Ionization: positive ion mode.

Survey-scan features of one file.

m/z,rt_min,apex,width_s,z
201.008,6.36,2.5e1,5,-
182.992,6.37,2.8e1,5,-
127.046,6.37,6.1e0,4,-
824.296,6.38,3.1e1,4,-
802.235,6.38,3.7e1,4,-
547.302,6.38,2.8e1,6,-
743.217,6.39,1.7e1,4,-
158.007,6.39,1.3e1,10,-
825.318,6.40,1.0e1,4,-
102.016,6.41,9.1e0,4,-
117.963,6.41,7.2e0,7,-
117.933,6.43,6.1e0,6,-
892.176,6.44,8.1e0,3,-
269.146,6.45,1.0e1,6,-
102.095,6.46,2.6e1,15,-
139.995,6.47,1.7e1,3,-
185.993,6.48,2.0e1,6,-
185.000,6.48,1.1e1,5,-
130.017,6.49,6.1e0,7,-
156.967,6.49,5.1e0,5,-
111.986,6.49,2.9e1,12,-
145.934,6.49,9.4e0,11,-
141.010,6.52,6.1e0,4,-
675.203,6.52,4.8e0,4,-
186.963,6.54,3.3e1,3,-
242.889,6.54,6.1e0,4,-
111.520,6.55,1.0e1,6,-
201.015,6.56,3.4e1,7,-
100.511,6.56,1.9e1,22,-
117.965,6.57,8.1e0,6,-
549.315,6.59,2.6e1,2,-
142.969,6.60,1.7e1,3,-
102.019,6.60,8.5e0,7,-
730.403,6.60,5.1e0,6,-
112.020,6.60,2.8e1,12,-
112.962,6.62,1.3e1,7,-
112.519,6.63,5.1e0,3,-
100.012,6.66,5.1e0,11,-
155.001,6.66,3.6e1,5,-
111.524,6.66,8.1e0,3,-
139.961,6.66,7.1e0,3,-
112.020,6.68,3.5e1,8,-
111.983,6.68,1.5e1,4,-
114.974,6.71,1.2e1,8,-
100.509,6.71,1.1e1,3,-
137.992,6.71,9.1e0,3,-
201.011,6.72,3.1e1,3,-
130.010,6.74,5.1e0,3,-
149.963,6.75,9.1e0,2,-
111.990,6.76,2.0e1,6,-
110.520,6.76,6.1e0,4,-
100.513,6.77,1.8e1,5,-
259.900,6.77,6.1e0,3,-
129.955,6.77,5.1e0,8,-
102.097,6.77,3.0e1,5,-
156.968,6.77,5.9e0,5,-
138.987,6.77,5.1e0,3,-
169.982,6.79,1.7e1,10,-
139.995,6.79,1.3e1,5,-
176.974,6.79,5.1e0,5,-
158.012,6.80,1.0e1,4,-
102.509,6.80,6.1e0,2,-
185.994,6.81,1.9e1,4,-
149.031,6.81,7.3e0,3,-
115.970,6.82,2.1e1,15,-
100.016,6.82,5.1e0,9,-
111.517,6.82,1.0e1,4,-
285.177,6.83,1.3e1,4,-
114.977,6.83,9.1e0,3,-
137.998,6.84,7.0e0,5,-
139.021,6.84,6.1e0,5,-
130.008,6.84,6.1e0,2,-
143.963,6.85,1.3e1,6,-
236.944,6.87,8.1e0,3,-
107.068,6.88,5.9e0,3,-
185.992,6.89,2.0e1,4,-
126.965,6.89,8.1e0,5,-
801.249,6.89,5.1e0,4,-
111.986,6.92,2.3e1,12,-
112.521,6.93,6.1e0,8,-
100.012,6.93,5.1e0,5,-
172.000,6.94,1.2e1,8,-
155.003,6.95,4.3e1,9,-
102.094,6.95,2.5e1,21,-
100.510,6.95,2.2e1,9,-
107.072,6.95,7.1e0,4,-
182.985,6.96,3.5e1,7,-
110.021,6.96,2.5e1,16,-
557.172,6.96,1.3e1,6,-
111.520,6.96,1.0e1,9,-
599.314,6.97,3.8e1,4,-
258.900,6.98,9.1e0,3,-
117.964,6.98,9.1e0,3,-
143.040,6.99,4.1e0,4,-
159.966,7.00,1.3e1,6,-
121.127,7.00,6.1e0,6,-
149.958,7.01,1.0e1,6,-
285.181,7.01,8.0e0,4,-
112.962,7.02,1.2e1,6,-
169.982,7.04,2.0e1,6,-
139.990,7.04,1.5e1,4,-
130.971,7.05,4.5e1,72,-
171.992,7.05,1.3e1,6,-
117.957,7.05,8.1e0,4,-
171.155,7.05,6.1e0,4,-
234.032,7.06,6.1e0,3,-
110.023,7.07,2.8e1,28,-
113.018,7.08,1.0e1,6,-
130.013,7.09,9.1e0,4,-
128.959,7.09,3.7e1,3,-
100.509,7.09,1.5e1,6,-
509.149,7.10,5.1e0,4,-
138.973,7.11,6.1e0,3,-
194.583,7.12,5.1e0,4,-
352.229,7.14,1.7e1,4,-
497.150,7.16,2.4e1,4,-
185.986,7.16,1.6e1,7,-
126.960,7.16,5.1e0,7,-
241.885,7.17,1.4e1,5,-
675.247,7.17,8.1e0,5,-
112.523,7.17,5.8e0,5,-
383.163,7.18,2.0e1,5,-
139.962,7.18,7.7e0,4,-
297.233,7.19,1.6e1,4,-
169.985,7.20,1.8e1,11,-
142.968,7.20,1.2e1,5,-
135.117,7.20,6.1e0,4,-
115.971,7.20,1.9e1,5,-
187.960,7.20,1.2e1,4,-
661.303,7.20,9.1e0,5,-
365.149,7.21,1.7e1,5,-
114.974,7.21,9.1e0,6,-
307.088,7.22,1.2e1,5,-
111.521,7.23,1.2e1,3,-
275.892,7.24,5.6e0,6,-
128.955,7.26,4.4e1,7,-
100.511,7.26,1.9e1,21,-
186.966,7.26,4.3e1,15,-
149.960,7.26,1.0e1,5,-
182.988,7.27,3.5e1,6,-
201.013,7.29,3.8e1,28,-
102.095,7.30,2.7e1,12,-
659.156,7.30,6.1e0,6,-
169.985,7.31,1.7e1,5,-
146.969,7.31,5.1e0,3,-
165.988,7.31,5.1e0,4,-
100.009,7.35,7.1e0,4,-
186.960,7.37,3.5e1,4,-
432.113,7.37,1.2e1,3,-
131.977,7.38,4.5e0,4,-
155.004,7.41,4.4e1,7,-
102.097,7.41,2.4e1,8,-
201.012,7.42,3.5e1,8,-
143.964,7.42,1.5e1,7,-
186.964,7.42,3.5e1,5,-
113.021,7.44,4.5e0,3,-
112.519,7.45,6.1e0,4,-
182.985,7.46,2.8e1,5,-
110.020,7.47,2.6e1,22,-
111.988,7.47,2.0e1,8,-
238.075,7.48,1.6e1,3,-
166.139,7.48,7.1e0,3,-
165.130,7.48,3.9e1,5,-
172.000,7.48,1.3e1,7,-
142.963,7.49,1.0e1,5,-
599.175,7.49,7.1e0,3,-
199.988,7.49,6.1e0,3,-
111.524,7.50,1.1e1,7,-
105.072,7.50,6.8e0,4,-
186.964,7.52,3.3e1,13,-
115.967,7.52,1.8e1,6,-
385.178,7.54,4.2e1,4,-
102.094,7.55,2.3e1,7,-
612.304,7.55,1.9e1,6,-
127.970,7.55,5.1e0,3,-
114.970,7.56,7.1e0,5,-
185.989,7.57,2.1e1,7,-
159.976,7.57,1.6e1,3,-
155.006,7.58,3.5e1,12,-
165.134,7.58,2.3e1,5,-
135.121,7.58,9.1e0,4,-
101.070,7.58,6.1e0,4,-
149.027,7.58,4.1e0,4,-
241.890,7.59,1.1e1,4,-
117.963,7.59,8.1e0,5,-
125.970,7.59,5.1e0,3,-
117.959,7.60,8.0e0,5,-
385.171,7.62,2.6e1,5,-
601.319,7.64,1.5e1,5,-
241.893,7.64,1.3e1,4,-
453.293,7.64,6.1e0,6,-
271.088,7.65,4.2e1,10,-
133.105,7.65,2.6e1,4,-
105.070,7.65,1.3e1,4,-
277.226,7.66,4.2e1,4,-
137.135,7.66,1.9e1,4,-
107.094,7.66,1.1e1,4,-
109.108,7.66,8.1e0,4,-
102.096,7.68,2.4e1,4,-
113.019,7.68,7.1e0,7,-
